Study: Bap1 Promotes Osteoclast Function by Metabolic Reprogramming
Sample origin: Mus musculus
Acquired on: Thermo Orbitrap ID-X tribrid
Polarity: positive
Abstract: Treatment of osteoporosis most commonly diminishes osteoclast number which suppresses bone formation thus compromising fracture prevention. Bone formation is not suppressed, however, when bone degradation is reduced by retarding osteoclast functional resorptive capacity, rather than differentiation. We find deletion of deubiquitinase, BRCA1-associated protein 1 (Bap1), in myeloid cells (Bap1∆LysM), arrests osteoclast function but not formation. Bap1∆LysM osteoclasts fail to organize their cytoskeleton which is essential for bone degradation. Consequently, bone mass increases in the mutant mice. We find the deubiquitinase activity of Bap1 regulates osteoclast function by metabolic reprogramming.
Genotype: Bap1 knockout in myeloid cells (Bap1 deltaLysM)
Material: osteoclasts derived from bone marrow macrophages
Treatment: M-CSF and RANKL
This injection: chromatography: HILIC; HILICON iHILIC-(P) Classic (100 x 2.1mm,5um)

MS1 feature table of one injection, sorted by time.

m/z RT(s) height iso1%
128.965 708 9.1e3 -
581.839 708 8.6e3 -
236.934 708 7.9e3 -
654.830 709 1.2e5 -
592.829 709 1.1e5 -
632.847 709 1.1e5 8
486.839 709 1.0e5 -
676.812 709 9.3e4 8
548.865 709 9.1e4 -
530.829 709 9.1e4 -
716.830 709 8.0e4 -
464.883 709 7.9e4 -
286.881 709 7.5e4 -
526.883 709 7.3e4 8
252.928 709 6.1e4 -
552.811 709 6.0e4 -
614.811 709 5.5e4 -
800.812 709 5.0e4 -
316.921 709 5.0e4 -
698.793 709 4.9e4 -
738.812 709 4.6e4 -
296.918 709 4.3e4 -
250.949 709 3.8e4 -
884.794 709 3.4e4 -
326.873 709 3.4e4 -
822.794 709 3.1e4 -
694.848 709 3.1e4 -
610.865 709 3.0e4 -
422.885 709 2.7e4 -
906.775 709 1.9e4 -
636.793 709 1.9e4 -
314.903 709 1.9e4 -
778.830 709 1.9e4 -
760.793 709 1.6e4 -
400.903 709 1.4e4 -
128.962 709 1.4e4 -
202.925 709 1.3e4 -
968.776 709 1.3e4 -
538.828 709 1.2e4 -
782.776 709 1.2e4 -
302.905 709 1.1e4 -
212.936 709 9.1e3 -
319.895 709 7.1e3 -
68.728 709 7.0e3 -
217.105 709 6.6e3 -
128.941 709 6.5e3 -
494.864 709 6.3e3 -
128.966 709 4.7e3 -
146.925 711 9.4e4 -
78.956 711 7.0e4 -
173.479 711 4.1e4 -
358.893 711 4.0e4 -
234.925 711 3.6e4 -
380.900 711 3.5e4 -
274.919 711 3.2e4 -
104.992 711 3.0e4 -
234.912 711 3.0e4 -
356.913 711 2.8e4 -
84.911 711 2.3e4 -
168.950 711 2.1e4 -
340.894 711 1.3e4 -
86.909 711 1.2e4 -
292.877 711 8.7e3 -
274.936 711 5.7e3 -
105.954 711 4.2e3 -
440.838 713 1.4e5 -
524.821 713 8.9e4 -
502.839 713 8.8e4 -
586.821 713 7.6e4 -
648.821 713 5.9e4 -
564.839 713 5.6e4 -
608.803 713 5.4e4 -
670.804 713 4.5e4 -
692.785 713 4.2e4 -
732.804 713 4.2e4 -
546.803 713 4.0e4 -
630.785 713 3.8e4 -
502.813 713 3.0e4 -
816.786 713 2.4e4 -
714.767 713 2.2e4 -
568.784 713 2.1e4 -
754.786 713 1.7e4 -
128.960 713 1.6e4 -
710.822 713 1.4e4 -
438.859 713 1.3e4 -
98.072 713 8.4e3 -
334.874 715 1.4e5 5
478.794 715 8.7e4 -
224.912 715 8.4e4 -
480.857 715 4.4e4 -
128.957 715 4.4e4 -
542.857 715 4.2e4 -
173.478 715 4.1e4 -
268.902 715 3.7e4 -
144.931 715 3.5e4 -
686.777 715 3.2e4 -
332.895 715 2.6e4 -
708.759 715 2.4e4 -
748.777 715 2.0e4 -
398.847 715 1.9e4 -
518.787 715 1.8e4 -
726.795 715 1.7e4 -
312.892 715 1.5e4 -
396.874 715 1.4e4 -
266.923 715 1.3e4 -
770.759 715 1.2e4 -
584.759 715 1.2e4 -
434.830 716 9.2e4 -
456.812 716 7.9e4 -
186.918 716 5.8e4 -
518.813 716 4.7e4 -
540.794 716 4.6e4 -
496.831 716 4.4e4 -
580.813 716 4.2e4 -
602.795 716 4.0e4 -
558.831 716 3.7e4 -
664.795 716 3.1e4 -
160.897 716 2.9e4 -
414.821 716 2.8e4 -
302.855 716 2.4e4 -
562.776 716 2.0e4 -
128.959 716 1.7e4 -
724.733 716 1.5e4 -
458.810 716 1.4e4 -
662.732 716 1.1e4 -
642.813 716 1.1e4 -
436.828 716 1.0e4 -
250.899 716 1.0e4 -
318.879 716 6.8e3 -
668.742 716 6.0e3 -
350.848 718 1.1e5 -
472.786 718 6.0e4 -
494.768 718 5.5e4 -
258.891 718 5.0e4 -
280.873 718 4.8e4 -
596.787 718 3.9e4 -
144.924 718 3.8e4 -
80.954 718 3.6e4 -
556.768 718 3.6e4 -
618.769 718 3.1e4 -
680.769 718 3.0e4 -
702.751 718 3.0e4 -
696.743 718 2.5e4 -
160.905 718 2.4e4 -
348.869 718 2.4e4 -
640.751 718 2.1e4 -
578.750 718 2.0e4 -
240.886 718 2.0e4 -
352.846 718 1.8e4 -
430.794 718 1.7e4 -
412.848 718 1.6e4 -
284.876 718 1.5e4 -
342.847 718 1.5e4 -
764.752 718 1.4e4 -
144.933 718 1.4e4 -
328.866 718 1.3e4 -
474.784 718 1.2e4 -
534.761 718 1.1e4 -
496.766 718 1.1e4 -
480.792 718 1.1e4 -
600.732 718 8.8e3 -
186.924 718 7.7e3 -
454.833 718 6.5e3 -
386.837 718 5.8e3 -
514.803 718 5.7e3 -
366.822 720 8.2e4 -
428.796 720 8.2e4 -
202.892 720 7.9e4 -
450.804 720 7.7e4 -
512.805 720 3.8e4 -
534.787 720 3.6e4 -
574.805 720 3.5e4 -
510.742 720 3.4e4 -
550.761 720 2.7e4 -
406.776 720 2.7e4 -
718.725 720 2.5e4 -
634.743 720 2.5e4 -
318.829 720 2.3e4 -
528.778 720 2.2e4 -
572.742 720 1.9e4 -
504.734 720 1.9e4 -
734.699 720 1.6e4 -
656.725 720 1.3e4 -
526.716 720 1.3e4 -
780.726 720 1.2e4 -
566.735 720 1.2e4 -
358.821 720 1.1e4 -
266.874 720 1.1e4 -
286.836 720 1.1e4 -
756.681 720 9.2e3 -
786.733 720 9.0e3 -
740.706 720 8.7e3 -
326.828 720 8.5e3 -
594.725 720 8.5e3 -
512.740 720 6.9e3 -
658.788 720 6.7e3 -
234.840 720 6.6e3 -
536.785 720 6.6e3 -
402.811 720 6.3e3 -
698.742 720 5.6e3 -
